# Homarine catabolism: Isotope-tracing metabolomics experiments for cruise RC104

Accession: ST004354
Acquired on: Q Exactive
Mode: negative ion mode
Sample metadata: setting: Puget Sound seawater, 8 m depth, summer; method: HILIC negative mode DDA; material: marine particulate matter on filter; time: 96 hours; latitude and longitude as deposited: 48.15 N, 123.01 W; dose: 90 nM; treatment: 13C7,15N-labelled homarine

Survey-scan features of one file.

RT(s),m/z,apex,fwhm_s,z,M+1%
532,229.9675,3.5e4,12,-,-
532,133.0143,3.5e4,13,-,-
532,100.0390,3.0e4,10,-,-
532,231.9655,3.0e4,12,-,-
532,151.0379,2.1e4,13,-,-
533,80.9638,9.0e4,170,-,-
533,457.8663,6.9e4,63,-,-
533,74.0234,2.7e4,39,-,-
533,80.7277,2.5e4,39,-,-
533,125.9934,1.6e4,9,-,-
534,302.6823,9.7e4,57,-,-
534,106.9794,4.7e4,7,-,-
534,226.7602,4.4e4,22,-,-
534,174.9767,2.9e4,16,-,-
534,332.9927,2.3e4,9,-,-
534,63.9912,2.1e4,17,-,-
534,146.0235,2.1e4,40,-,-
536,232.9496,4.5e4,17,-,-
536,176.9829,4.2e4,22,-,-
536,79.9559,3.5e4,18,-,-
536,215.9929,2.4e4,34,-,-
538,298.6835,9.5e4,6,-,-
538,292.6900,9.4e4,5,-,-
538,300.6843,5.2e4,8,-,-
538,167.8505,3.6e4,40,-,-
538,379.6000,3.1e4,20,-,-
538,102.9873,2.2e4,14,-,-
538,241.7669,1.9e4,11,-,-
538,99.9244,1.9e4,24,-,-
539,230.9516,3.9e4,33,-,-
539,61.0027,2.2e4,41,-,-
539,387.6705,1.8e4,21,-,-
541,468.8632,3.3e4,28,-,-
541,122.9662,2.2e4,22,-,-
541,158.9552,1.9e4,28,-,-
542,391.6659,4.9e4,29,-,-
542,107.0237,3.6e4,10,-,-
542,189.0395,2.1e4,27,-,-
542,121.0394,1.6e4,10,-,-
543,220.7660,1.0e5,55,-,-
543,228.0693,2.9e4,22,-,-
543,96.9834,2.8e4,27,-,-
543,120.9080,1.8e4,18,-,-
543,186.0776,1.8e4,9,-,-
544,76.9900,8.2e4,69,-,-
544,389.6680,5.7e4,43,-,-
544,154.0862,2.1e4,27,-,-
546,82.0284,6.2e4,9,-,-
546,162.0662,2.5e4,7,-,-
546,266.7340,2.5e4,36,-,-
546,239.1395,2.0e4,8,-,-
546,93.0081,2.0e4,10,-,-
546,136.9901,2.0e4,15,-,-
547,141.0657,3.8e4,16,-,-
547,360.8708,2.5e4,11,-,-
547,90.9322,2.0e4,30,-,-
548,306.6776,1.1e5,59,-,-
548,300.6843,4.7e4,8,-,-
548,302.0265,2.0e4,11,-,-
548,159.0664,1.7e4,8,-,-
548,117.0737,1.5e4,13,-,-
549,80.9107,4.7e4,14,-,-
549,393.6639,2.4e4,8,-,-
549,138.0185,1.5e4,13,-,-
550,103.9975,2.9e4,30,-,-
550,138.9061,2.6e4,24,-,-
550,152.0283,2.4e4,41,-,-
550,200.8220,2.2e4,27,-,-
550,148.9607,1.8e4,45,-,-
550,171.8466,1.6e4,20,-,-
550,160.9483,1.6e4,8,-,-
552,169.8485,5.2e4,27,-,-
552,132.9831,4.9e4,11,-,-
552,78.9129,3.6e4,12,-,-
552,93.0163,2.4e4,23,-,-
552,101.0343,1.9e4,20,-,-
552,124.0003,1.4e4,8,-,-
553,194.9810,4.5e4,34,-,-
553,121.0282,3.8e4,44,-,-
553,78.9304,2.4e4,20,-,-
553,338.8211,1.9e4,12,-,-
553,143.0701,1.8e4,23,-,-
553,260.7403,1.6e4,21,-,-
554,300.6839,3.7e4,6,-,-
554,134.9594,2.3e4,28,-,-
554,333.6522,1.5e4,6,-,-
554,118.9100,1.4e4,10,-,-
555,92.0240,8.7e4,8,-,-
555,105.0444,7.7e4,5,-,-
555,123.0551,7.3e4,10,-,-
555,120.0554,7.0e4,9,-,-
555,130.0398,7.0e4,5,-,-
555,163.0614,6.8e4,4,-,-
555,131.0351,6.6e4,6,-,-
555,148.0504,6.5e4,8,-,-
555,133.0507,6.3e4,5,-,-
555,110.0346,5.9e4,8,-,-
555,136.0504,5.6e4,9,-,-
555,150.0661,4.7e4,6,-,-
555,171.0666,4.5e4,4,-,-
555,122.0347,3.9e4,11,-,-
555,107.0237,3.9e4,8,-,-
555,305.0176,3.3e4,32,-,-
555,177.0771,2.9e4,15,-,-
555,162.0661,2.7e4,10,-,-
555,114.0183,2.6e4,18,-,-
555,108.0553,2.2e4,21,-,-
555,116.0243,1.7e4,11,-,-
555,127.0500,1.4e4,14,-,-
557,146.0711,2.4e4,10,-,-
557,146.0964,2.1e4,25,-,-
557,331.6547,1.8e4,12,-,-
557,161.0443,1.8e4,6,-,-
557,93.0080,1.8e4,7,-,-
558,141.0002,6.9e4,36,-,-
558,199.1694,2.4e4,14,-,-
558,102.9873,1.9e4,11,-,-
559,75.9932,6.5e4,55,-,-
559,211.2788,4.9e4,35,-,-
559,285.7073,3.4e4,7,-,-
559,287.7049,3.4e4,7,-,-
559,80.9289,2.8e4,20,-,-
559,123.9008,2.6e4,24,-,-
559,78.8806,2.2e4,28,-,-
559,412.1468,1.9e4,21,-,-
559,93.0443,1.9e4,24,-,-
560,212.1324,3.3e4,8,-,-
560,239.1395,1.9e4,19,-,-
560,134.9807,1.5e4,19,-,-
561,250.7383,7.1e4,18,-,-
561,116.9272,5.2e4,11,-,-
561,300.6841,3.6e4,6,-,-
561,94.9916,2.1e4,23,-,-
562,243.7547,3.5e4,11,-,-
562,153.0658,2.2e4,13,-,-
562,125.8987,1.6e4,13,-,-
564,259.7310,9.4e4,16,-,-
564,96.9760,8.7e4,7,-,-
564,296.6884,5.0e4,17,-,-
564,211.2791,4.7e4,10,-,-
564,151.0600,3.1e4,18,-,-
564,133.0314,2.5e4,65,-,-
564,254.7337,2.1e4,7,-,-
565,261.7287,3.9e4,14,-,-
566,257.7332,1.1e5,16,-,-
566,255.7351,4.3e4,15,-,-
566,262.7279,2.5e4,15,-,-
566,286.1882,2.4e4,9,-,-
566,138.0660,2.1e4,10,-,-
566,66.0084,1.9e4,21,-,-
566,61.0076,1.6e4,11,-,-
567,258.7325,4.2e4,15,-,-
567,354.8769,2.0e4,49,-,-
567,228.8768,1.8e4,18,-,-
567,226.8790,1.7e4,21,-,-
568,176.8163,6.6e4,19,-,-
568,211.7856,4.8e4,23,-,-
568,260.7300,4.8e4,17,-,-
568,180.8115,3.5e4,15,-,-
568,256.7346,2.2e4,17,-,-
568,160.9532,2.1e4,29,-,-
568,300.6835,2.1e4,13,-,-
570,213.7833,6.3e4,20,-,-
570,215.7804,5.2e4,21,-,-
570,131.0351,4.8e4,6,-,-
570,171.0666,3.8e4,18,-,-
570,163.0615,3.3e4,7,-,-
570,136.8616,2.9e4,9,-,-
570,186.0776,2.8e4,18,-,-
570,61.0022,2.3e4,22,-,-
570,245.8076,1.8e4,17,-,-
570,173.0823,1.6e4,10,-,-
570,144.0555,1.6e4,12,-,-
571,164.8351,8.9e4,47,-,-
571,204.7907,8.8e4,12,-,-
571,241.7573,8.6e4,15,-,-
571,208.7856,7.0e4,6,-,-
571,233.9314,6.1e4,20,-,-
571,216.8973,5.8e4,27,-,-
571,239.7598,5.5e4,6,-,-
571,302.0064,5.0e4,17,-,-
571,201.8012,4.5e4,20,-,-
571,248.7405,3.9e4,15,-,-
571,61.1154,2.8e4,14,-,-
571,345.8776,2.3e4,28,-,-
571,212.7849,2.3e4,7,-,-
571,154.8744,2.3e4,29,-,-
571,228.9710,1.9e4,24,-,-
571,187.0966,1.9e4,23,-,-
571,232.9847,1.8e4,15,-,-
572,178.8144,9.8e4,22,-,-
572,358.8729,5.0e4,60,-,-
572,216.7799,2.8e4,10,-,-
572,96.9204,2.1e4,6,-,-
572,154.0862,2.1e4,25,-,-
573,300.0084,5.9e4,17,-,-
573,80.9202,3.5e4,28,-,-
573,78.9220,2.6e4,6,-,-
573,231.9335,2.5e4,27,-,-
573,212.0185,2.5e4,10,-,-
573,161.0444,2.0e4,25,-,-
573,165.8934,1.7e4,29,-,-
573,212.0254,1.7e4,26,-,-
573,230.9868,1.5e4,12,-,-
574,61.0163,5.9e4,12,-,-
574,171.8306,3.9e4,15,-,-
574,163.8954,1.5e4,29,-,-
576,211.9118,3.0e4,10,-,-
576,217.7782,2.2e4,13,-,-
576,147.0664,2.1e4,10,-,-
576,143.9113,1.7e4,7,-,-
576,338.8210,1.5e4,18,-,-
577,158.8439,1.0e5,29,-,-
577,199.8597,5.3e4,14,-,-
577,74.9605,4.6e4,35,-,-
577,201.8575,4.6e4,22,-,-
577,282.0841,3.5e4,13,-,-
577,203.8549,3.0e4,11,-,-
577,132.8989,2.7e4,38,-,-
577,76.9576,2.6e4,23,-,-
577,230.9689,2.2e4,20,-,-
577,191.0188,1.6e4,10,-,-
578,214.0811,1.0e5,30,-,-
578,218.8953,9.8e4,24,-,-
578,203.9020,7.3e4,18,-,-
578,209.9482,5.9e4,19,-,-
578,96.9760,5.7e4,9,-,-
578,207.8981,5.6e4,24,-,-
578,218.7882,5.5e4,23,-,-
578,220.8932,4.4e4,26,-,-
578,91.0207,4.3e4,25,-,-
578,98.9726,3.7e4,11,-,-
578,332.8826,2.9e4,21,-,-
578,214.7822,2.8e4,18,-,-
578,137.8906,2.4e4,31,-,-
578,252.7389,2.1e4,19,-,-
578,227.0920,1.9e4,23,-,-
578,356.8574,1.9e4,29,-,-
578,178.8578,1.9e4,16,-,-
578,199.1695,1.5e4,34,-,-
578,217.1073,1.4e4,14,-,-
579,162.8399,8.4e4,24,-,-
579,208.7887,2.4e4,19,-,-
579,374.8679,2.4e4,16,-,-
579,376.8659,2.3e4,17,-,-
579,118.9504,2.2e4,23,-,-
579,358.8552,2.1e4,17,-,-
579,176.9037,1.9e4,19,-,-
581,61.0008,1.1e5,9,-,-
581,145.0507,6.0e4,11,-,-
581,164.8383,3.7e4,6,-,-
581,153.8675,3.7e4,25,-,-
581,172.8292,3.2e4,35,-,-
581,65.9972,2.4e4,32,-,-
581,256.9015,1.8e4,19,-,-
581,162.0662,1.5e4,17,-,-
582,343.8795,2.2e4,48,-,-
582,138.0185,2.1e4,42,-,-
582,174.9057,1.9e4,17,-,-
582,174.8274,1.5e4,26,-,-
583,116.8922,4.1e4,11,-,-
583,185.0211,3.7e4,38,-,-
583,177.8685,2.9e4,27,-,-
583,232.9213,2.0e4,16,-,-
583,206.7911,1.9e4,18,-,-
584,155.8645,2.8e4,30,-,-
584,178.8329,2.4e4,10,-,-
584,254.9035,2.3e4,14,-,-
584,215.9930,2.2e4,8,-,-
584,173.8415,1.7e4,33,-,-
585,61.1150,1.2e5,20,-,-
585,174.8384,1.1e5,31,1,14
585,208.9339,8.5e4,50,-,-
585,135.8935,5.8e4,52,-,-
585,220.7859,4.0e4,19,-,-
585,156.8722,2.2e4,14,-,-
585,258.9206,2.0e4,41,-,-
587,159.9042,6.3e4,16,-,-
587,164.8382,4.3e4,7,-,-
587,210.9411,4.0e4,12,-,-
587,210.9309,3.7e4,27,-,-
587,286.9116,2.4e4,31,-,-
587,192.9749,2.4e4,14,-,-
587,232.9242,1.6e4,9,-,-
587,172.8311,1.6e4,37,-,-
588,145.0508,8.7e4,10,-,-
588,131.0350,4.7e4,9,-,-
588,96.9207,4.6e4,14,-,-
588,171.8309,4.5e4,32,-,-
588,256.9097,3.9e4,32,-,-
588,107.0430,3.5e4,26,-,-
588,159.0662,3.3e4,37,-,-
588,78.9576,2.6e4,17,-,-
588,460.8644,2.0e4,31,-,-
588,121.0396,1.7e4,12,-,-
588,179.8665,1.6e4,19,-,-
588,177.8363,1.4e4,7,-,-
589,193.0709,8.0e4,16,-,-
589,136.8619,6.7e4,24,-,-
589,212.9598,5.5e4,34,-,-
589,330.9185,4.0e4,17,-,-
589,312.9079,3.7e4,15,-,-
589,294.8714,3.4e4,24,-,-
589,256.0935,2.7e4,42,-,-
589,175.0714,2.2e4,49,-,-
589,166.8351,2.0e4,9,-,-
589,258.8950,2.0e4,26,-,-
589,63.9912,1.7e4,12,-,-
589,256.8973,1.7e4,21,-,-
590,187.0966,1.1e5,46,-,-
590,172.8406,1.0e5,27,-,-
590,93.0437,5.1e4,13,-,-
590,171.0665,3.3e4,10,-,-
590,216.7904,3.3e4,23,-,-
590,292.8739,2.6e4,10,-,-
590,231.0447,2.0e4,12,-,-
590,154.5033,1.7e4,13,-,-
590,439.0651,1.5e4,45,-,-
591,176.8356,9.9e4,26,-,-
591,229.0477,5.0e4,16,-,-
591,210.9410,4.9e4,7,-,-
591,114.8942,4.7e4,33,-,-
591,311.0108,2.4e4,12,-,-
591,368.9568,1.8e4,19,-,-
592,92.0240,8.0e4,11,-,-
592,136.0504,5.1e4,12,-,-
592,65.0132,4.9e4,14,-,-
592,163.0612,3.7e4,7,-,-
592,185.0212,3.1e4,18,-,-
592,125.0344,2.9e4,36,-,-
592,111.0186,2.7e4,29,-,-
592,100.9697,2.2e4,24,-,-
592,175.0615,2.1e4,12,-,-
592,174.8599,1.9e4,22,-,-
592,576.8932,1.4e4,12,-,-
594,164.8384,4.6e4,11,-,-
594,253.0925,3.6e4,12,-,-
594,105.9881,2.0e4,35,-,-
594,214.9568,2.0e4,18,-,-
594,335.0167,1.3e4,9,-,-
595,244.0821,7.2e4,30,-,-
595,79.9560,5.0e4,57,-,-
595,93.9593,3.5e4,55,-,-
595,211.9118,2.1e4,14,-,-
595,138.8589,1.9e4,41,-,-
596,136.8763,1.1e5,44,-,-
596,138.8744,1.0e5,45,-,-
596,184.9263,6.5e4,14,-,-
596,98.9726,5.3e4,20,-,-
596,216.0983,2.6e4,28,-,-
596,173.8280,2.2e4,36,-,-
596,212.1319,2.0e4,30,-,-
597,250.9214,1.0e5,31,-,-
597,256.0589,4.4e4,32,-,-
597,211.2787,2.4e4,14,-,-
597,141.0657,2.3e4,18,-,-
597,155.5004,2.1e4,36,-,-
597,212.0178,1.9e4,29,-,-
597,275.9432,1.8e4,20,-,-
597,129.0908,1.4e4,15,-,-
598,140.8713,4.1e4,37,-,-
598,157.0507,3.5e4,5,-,-
598,131.0350,3.5e4,6,-,-
598,152.0011,3.4e4,82,-,-
598,252.9185,3.1e4,26,-,-
598,122.0347,2.8e4,7,-,-
598,61.0026,2.1e4,47,-,-
598,260.9798,1.8e4,7,-,-
598,177.0772,1.6e4,7,-,-
600,136.9902,4.8e4,45,-,-
600,258.9818,2.0e4,13,-,-
600,158.0000,1.5e4,52,-,-
601,61.0163,9.6e4,6,-,-
601,156.0003,8.7e4,52,-,-
601,180.0656,5.5e4,22,-,-
601,164.8384,4.1e4,12,-,-
601,74.0234,1.9e4,26,-,-
601,215.9930,1.8e4,32,-,-
601,96.9857,1.5e4,30,-,-
601,179.0551,1.4e4,16,-,-
602,96.9207,8.0e4,17,-,-
602,211.2790,2.4e4,17,-,-
602,166.8354,1.9e4,18,-,-
602,258.0559,1.8e4,33,-,-
602,118.8892,1.7e4,37,-,-
602,458.8670,1.6e4,26,-,-
603,217.0291,6.9e4,19,-,-
603,248.9153,2.7e4,25,-,-
603,61.9980,2.0e4,6,-,-
603,249.9249,2.0e4,28,-,-
604,210.9411,5.6e4,27,-,-
604,96.9529,2.7e4,12,-,-
604,221.1539,1.4e4,11,-,-
606,258.9753,1.6e4,21,-,-
606,123.6314,1.3e4,10,-,-
607,116.0025,5.0e4,16,-,-
608,157.0051,1.1e5,53,-,-
608,144.8685,1.0e5,14,-,-
608,246.9181,3.1e4,20,-,-
608,108.0190,1.5e4,26,-,-
